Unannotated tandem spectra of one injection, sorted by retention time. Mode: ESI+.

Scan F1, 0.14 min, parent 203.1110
dominant (>30%) | 82.9983 / 101.0099 / 143.0180 / 143.0537
intermediate (10-30%) | 101.9479 / 111.0049 / 119.0197 / 143.0334 / 161.0315 / 161.0642 / 161.0955 / 161.9667 / 203.1143
minor (<10%) | 121.0029 / 129.0668 / 140.1122 / 173.1087

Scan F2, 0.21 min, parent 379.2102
dominant (>30%) | 214.9410
intermediate (10-30%) | 172.9335 / 232.9504 / 256.9497 / 258.9462 / 274.9964
minor (<10%) | 149.0142 / 154.9240 / 196.9324 / 256.9874 / 274.9611 / 276.9444 / 318.9812

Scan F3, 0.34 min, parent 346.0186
dominant (>30%) | 284.0039 / 302.0120
intermediate (10-30%) | 115.1162 / 172.9769 / 194.0130 / 196.0283 / 214.0374 / 240.0148 / 241.9947 / 256.0092 / 258.0239 / 285.9813 / 327.9901
minor (<10%) | 72.0781 / 99.0861 / 113.1003 / 124.9597 / 140.9894 / 141.0945 / 142.9680 / 143.0047 / 154.0205 / 167.9983 / 170.9988 / 179.9976 / 198.0077 / 212.0213 / 299.9972

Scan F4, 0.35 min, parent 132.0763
dominant (>30%) | 86.0928 / 90.0527
intermediate (10-30%) | 58.0623 / 68.0498 / 86.0573 / 87.0494 / 114.0641
minor (<10%) | 69.0681

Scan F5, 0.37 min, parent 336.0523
dominant (>30%) | 156.0439
intermediate (10-30%) | 96.9195 / 112.8970 / 172.8581
minor (<10%) | 112.0555 / 114.8961 / 136.9338 / 136.9462 / 137.9414 / 138.9377 / 220.0330 / 237.8860 / 237.9238 / 253.8536 / 253.8659 / 254.0172 / 261.9309

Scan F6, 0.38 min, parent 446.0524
dominant (>30%) | 112.8953 / 114.8910 / 385.9807 / 407.9595
intermediate (10-30%) | 116.8910 / 136.9369 / 166.9545 / 167.9586 / 208.0146 / 264.7529 / 270.8345 / 292.8643 / 385.9502 / 392.6649 / 409.9523
minor (<10%) | 151.9466 / 218.9426 / 260.7566 / 295.9700

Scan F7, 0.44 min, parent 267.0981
dominant (>30%) | 267.0971
intermediate (10-30%) | 166.9536 / 168.9486 / 176.8790
minor (<10%) | 94.9289 / 98.9872 / 152.1093 / 206.9910

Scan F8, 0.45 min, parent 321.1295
dominant (>30%) | 321.1258
intermediate (10-30%) | 138.9377 / 140.9326 / 220.9420
minor (<10%) | 94.9302 / 136.9422 / 176.8734 / 222.9828 / 238.9186 / 239.0560 / 239.0920 / 261.0852 / 276.9116

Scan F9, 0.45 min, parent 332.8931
dominant (>30%) | 136.9400 / 234.9144
intermediate (10-30%) | 332.8943
minor (<10%) | 272.9370

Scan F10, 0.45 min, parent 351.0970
dominant (>30%) | 186.9959 / 351.0945
intermediate (10-30%) | 104.9924 / 112.8992 / 253.1232 / 268.9908 / 269.0082
minor (<10%) | 136.9399 / 156.0403 / 217.0224 / 252.9178 / 269.0351 / 314.9682

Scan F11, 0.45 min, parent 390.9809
dominant (>30%) | 331.0444
intermediate (10-30%) | 225.0540 / 269.0433 / 287.0550 / 390.9809
minor (<10%) | 112.8960 / 181.0626 / 207.0433 / 251.0337 / 292.8727 / 349.0540

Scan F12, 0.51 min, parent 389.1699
dominant (>30%) | 287.0600 / 331.0452
intermediate (10-30%) | 225.0529 / 307.0722 / 307.2429 / 353.2373 / 353.2539 / 371.2499 / 371.2700 / 372.2345
minor (<10%) | 131.0862 / 136.9371 / 161.1331 / 173.0968 / 179.0490 / 209.0908 / 231.1176 / 251.0372 / 255.1178 / 255.1365 / 269.0422 / 291.1351 / 295.1984 / 302.9651 / 307.0957 / 329.1226 / 335.2406 / 371.0030

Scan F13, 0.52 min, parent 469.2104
dominant (>30%) | 469.2095
intermediate (10-30%) | 406.9579 / 408.9591 / 452.1620
minor (<10%) | 322.0205 / 322.1142 / 332.1355 / 370.8494 / 371.1008 / 388.1874 / 390.9758 / 395.0888 / 396.1190 / 398.3059 / 409.0012 / 415.2990 / 434.1508 / 450.9996 / 451.3202

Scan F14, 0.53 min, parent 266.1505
dominant (>30%) | 249.1088 / 266.1529
intermediate (10-30%) | 159.0814 / 195.0945
minor (<10%) | 91.0602 / 92.0514 / 97.0631 / 107.0834 / 119.0505 / 133.0640 / 147.0601 / 231.1343 / 249.1290 / 249.1836

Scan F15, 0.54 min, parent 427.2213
dominant (>30%) | 390.9807
intermediate (10-30%) | 356.2555 / 368.9965 / 409.2391 / 410.2976

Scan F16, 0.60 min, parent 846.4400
dominant (>30%) | 415.2092 / 432.2354
intermediate (10-30%) | 119.0862 / 846.4327
minor (<10%) | 135.0808 / 281.1380

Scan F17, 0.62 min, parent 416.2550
dominant (>30%) | 119.0864 / 120.0896
minor (<10%) | 135.0801 / 136.0844

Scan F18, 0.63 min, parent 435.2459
dominant (>30%) | 418.2161
intermediate (10-30%) | 119.0872 / 120.0894 / 135.0800 / 435.2460
minor (<10%) | 107.0859 / 121.0923 / 136.0841 / 137.0880 / 283.1453 / 284.1464 / 417.2161

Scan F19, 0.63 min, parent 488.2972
dominant (>30%) | 488.2992
intermediate (10-30%) | 74.0978 / 415.2155 / 428.0095 / 471.1528
minor (<10%) | 73.0822 / 119.0851 / 135.0777 / 207.0673 / 453.2945 / 471.2206 / 471.3033

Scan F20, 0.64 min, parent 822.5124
dominant (>30%) | 415.2094 / 432.2380
intermediate (10-30%) | 119.0865 / 822.5090
minor (<10%) | 281.1400 / 397.2035 / 437.2018 / 453.1698 / 454.1704 / 805.3946

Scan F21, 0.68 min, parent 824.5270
dominant (>30%) | 415.2102 / 432.2368
intermediate (10-30%) | 824.5269
minor (<10%) | 119.0861 / 281.1377

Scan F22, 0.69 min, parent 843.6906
dominant (>30%) | 453.1653
intermediate (10-30%) | 826.4464
minor (<10%) | 415.2063 / 416.2168 / 429.2298 / 429.2893 / 433.1470 / 434.1665 / 437.1963 / 455.1692 / 456.1684 / 457.1729 / 783.2003 / 783.2693

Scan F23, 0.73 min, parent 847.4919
dominant (>30%) | 415.2104 / 416.2146 / 432.2372 / 433.2413
intermediate (10-30%) | 119.0862
minor (<10%) | 120.0893 / 135.0807 / 281.1378 / 282.1414

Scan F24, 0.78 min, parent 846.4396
dominant (>30%) | 415.2095
intermediate (10-30%) | 119.0864 / 432.2363 / 846.4354
minor (<10%) | 281.1380

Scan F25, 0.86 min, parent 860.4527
dominant (>30%) | 415.2094 / 429.2237 / 446.2538
intermediate (10-30%) | 798.1735
minor (<10%) | 119.0847 / 133.1001 / 135.0825 / 149.0981 / 281.1421 / 411.2126 / 432.2274 / 445.2570 / 447.2048 / 453.1722 / 454.1767 / 800.1697

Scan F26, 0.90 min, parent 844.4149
dominant (>30%) | 413.1935 / 415.2114
intermediate (10-30%) | 119.0851 / 279.1214 / 281.1378 / 430.2209 / 432.2368 / 784.1900
minor (<10%) | 133.0650 / 263.1273 / 397.2068 / 429.2274 / 437.1905 / 438.1901 / 454.1723 / 460.2733 / 782.1901

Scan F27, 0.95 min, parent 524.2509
dominant (>30%) | 451.1630
intermediate (10-30%) | 331.1278 / 387.1903 / 395.0993
minor (<10%) | 377.0917 / 433.1516 / 507.2241 / 524.2512

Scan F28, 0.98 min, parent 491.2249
dominant (>30%) | 386.9962 / 491.2274
intermediate (10-30%) | 59.0626 / 447.0478 / 449.0084
minor (<10%) | 387.0235

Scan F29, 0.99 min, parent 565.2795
dominant (>30%) | 59.0633 / 119.0823 / 400.9215 / 449.1495 / 509.2271 / 548.2861
intermediate (10-30%) | 505.1118
minor (<10%) | 59.0714

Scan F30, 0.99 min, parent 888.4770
dominant (>30%) | 119.0869 / 397.2029 / 415.2094 / 439.2500 / 474.2856
intermediate (10-30%) | 177.1259 / 261.1108 / 263.1246 / 456.2707 / 473.1246
minor (<10%) | 161.1338 / 432.2390 / 457.2706 / 492.3285

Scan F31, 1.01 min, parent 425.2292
dominant (>30%) | 352.1031 / 425.2303
intermediate (10-30%) | 119.0807 / 175.0171 / 346.0003 / 348.0483 / 351.0864 / 407.1524 / 408.1660
minor (<10%) | 133.0597 / 172.9791 / 214.0501 / 214.9844 / 365.1593 / 408.1925

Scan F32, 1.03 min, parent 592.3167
dominant (>30%) | 512.4160 / 592.3112
intermediate (10-30%) | 104.1070 / 184.0732 / 476.2458 / 556.2691
minor (<10%) | 119.0838 / 178.1019 / 195.0356 / 206.0558 / 238.0848 / 280.0982 / 299.1103 / 312.1180 / 321.0913 / 327.1405 / 356.1385 / 365.1275 / 367.1780 / 409.2410 / 495.3910 / 532.2386 / 532.2734 / 539.0473 / 551.2559 / 556.2539 / 575.2518 / 590.3243

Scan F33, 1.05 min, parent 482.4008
dominant (>30%) | 89.0628 / 184.0739 / 283.1722 / 465.1203 / 465.2141 / 482.4060
intermediate (10-30%) | 100.1115 / 133.0872 / 177.1123 / 225.0595 / 283.0414 / 422.2228 / 429.3479 / 447.3625 / 465.3806
minor (<10%) | 124.9932 / 186.0729 / 223.0579 / 281.0344 / 297.0806 / 341.0161 / 411.3208 / 429.0903 / 429.3169 / 447.0879 / 447.3386 / 464.3110 / 465.1873

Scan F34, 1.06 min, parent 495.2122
dominant (>30%) | 495.2129
intermediate (10-30%) | 184.0725
minor (<10%) | 124.9966 / 185.0762 / 358.9847 / 361.0960 / 374.9176 / 374.9467 / 435.1500 / 437.1985 / 478.1292

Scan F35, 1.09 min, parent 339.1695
dominant (>30%) | 98.9773 / 158.9971 / 219.0145 / 283.1103
intermediate (10-30%) | 129.0628 / 159.0338 / 177.0053 / 219.0533 / 227.0455 / 237.0251
minor (<10%) | 57.0723 / 114.9605 / 147.0790 / 189.1258 / 214.9546 / 236.9539 / 279.0352

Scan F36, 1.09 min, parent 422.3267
dominant (>30%) | 422.3211
intermediate (10-30%) | 349.0981
minor (<10%) | 67.0592 / 85.0295 / 93.0667 / 95.0878 / 123.1202 / 175.0144 / 241.9889 / 277.2100 / 363.2463 / 387.3009 / 387.3334 / 405.1577 / 405.1764 / 405.2863

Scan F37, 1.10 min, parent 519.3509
dominant (>30%) | 184.0729 / 501.3122
intermediate (10-30%) | 104.1076 / 185.0765
minor (<10%) | 86.0965 / 105.1115 / 125.0005 / 336.2582 / 416.2119 / 517.6599

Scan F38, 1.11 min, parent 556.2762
dominant (>30%) | 556.2763
intermediate (10-30%) | 496.1691 / 497.1997
minor (<10%) | 104.1096 / 119.0940 / 197.0165 / 263.1325 / 317.1775 / 380.1558 / 495.1536

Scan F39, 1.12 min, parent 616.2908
dominant (>30%) | 616.2892
intermediate (10-30%) | 317.1798 / 556.2691
minor (<10%) | 104.1080 / 437.1481 / 437.1570 / 453.1624 / 496.1433 / 497.2059 / 500.2163 / 500.2400 / 518.3331

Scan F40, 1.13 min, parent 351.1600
dominant (>30%) | 193.0672 / 231.0861 / 277.0848
intermediate (10-30%) | 119.0830 / 333.2782
minor (<10%) | 144.0942 / 149.0232 / 165.0683 / 194.9616 / 218.0715 / 221.0882 / 259.0913

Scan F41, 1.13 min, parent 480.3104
dominant (>30%) | 184.0715 / 480.3097
intermediate (10-30%) | 420.1855
minor (<10%) | 71.0872 / 89.0634 / 104.1086 / 121.0619 / 124.9955 / 125.0065 / 127.0766 / 131.0722 / 133.0831 / 147.0826 / 165.0871 / 177.1140 / 207.0325 / 217.0587 / 223.0625 / 281.0503 / 291.2313 / 297.2520 / 355.0703 / 408.7457 / 445.3362 / 462.2825 / 462.2982 / 463.1559 / 471.8177

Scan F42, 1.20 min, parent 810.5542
dominant (>30%) | 397.2001 / 810.5544
intermediate (10-30%) | 793.5273
minor (<10%) | 133.0849 / 263.1276 / 291.2311 / 414.2256

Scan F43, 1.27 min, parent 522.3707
dominant (>30%) | 184.0734 / 185.0765 / 504.3336
intermediate (10-30%) | 104.1079 / 186.0776
minor (<10%) | 86.0972 / 105.1114 / 125.0002 / 520.6729

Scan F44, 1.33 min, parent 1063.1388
dominant (>30%) | 1063.1539
minor (<10%) | 104.1070 / 184.0744 / 483.2453 / 484.2542 / 502.3214 / 520.3373 / 521.3427 / 534.3572 / 542.3179 / 543.3231 / 544.3356 / 623.4470 / 803.5082 / 982.5103 / 1039.6687 / 1040.6774 / 1059.1483 / 1059.2291 / 1059.2776 / 1059.7355

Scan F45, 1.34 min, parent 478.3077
dominant (>30%) | 337.2737
intermediate (10-30%) | 460.2791
minor (<10%) | 306.2785

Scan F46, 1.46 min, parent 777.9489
dominant (>30%) | 520.3383 / 777.9518
intermediate (10-30%) | 184.0726 / 496.3291
minor (<10%) | 104.1070 / 502.3311 / 518.3040 / 519.3102 / 539.3141 / 558.2842 / 760.5543

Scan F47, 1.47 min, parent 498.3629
dominant (>30%) | 184.0724 / 185.0757 / 186.0768
intermediate (10-30%) | 480.3283
minor (<10%) | 125.0001

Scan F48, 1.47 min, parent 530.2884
dominant (>30%) | 389.2684 / 471.2446 / 530.2817
minor (<10%) | 103.0403 / 133.0979 / 146.9787 / 157.0458 / 203.1784 / 269.2232 / 483.2380

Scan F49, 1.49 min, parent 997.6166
dominant (>30%) | 520.3363
intermediate (10-30%) | 496.3340 / 502.3445
minor (<10%) | 184.0718 / 443.2714 / 518.3144

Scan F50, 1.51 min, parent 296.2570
dominant (>30%) | 149.0227 / 279.1577
intermediate (10-30%) | 88.0770 / 121.0287 / 166.0069 / 184.0179
minor (<10%) | 59.0545 / 121.1063 / 122.1094 / 167.0297 / 205.0855 / 279.1912

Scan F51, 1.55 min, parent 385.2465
dominant (>30%) | 59.0624 / 385.2454
minor (<10%) | 219.0845 / 267.1655

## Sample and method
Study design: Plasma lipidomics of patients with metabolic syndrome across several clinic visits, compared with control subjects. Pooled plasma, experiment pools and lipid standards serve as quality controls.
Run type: pooled QC
Dataset: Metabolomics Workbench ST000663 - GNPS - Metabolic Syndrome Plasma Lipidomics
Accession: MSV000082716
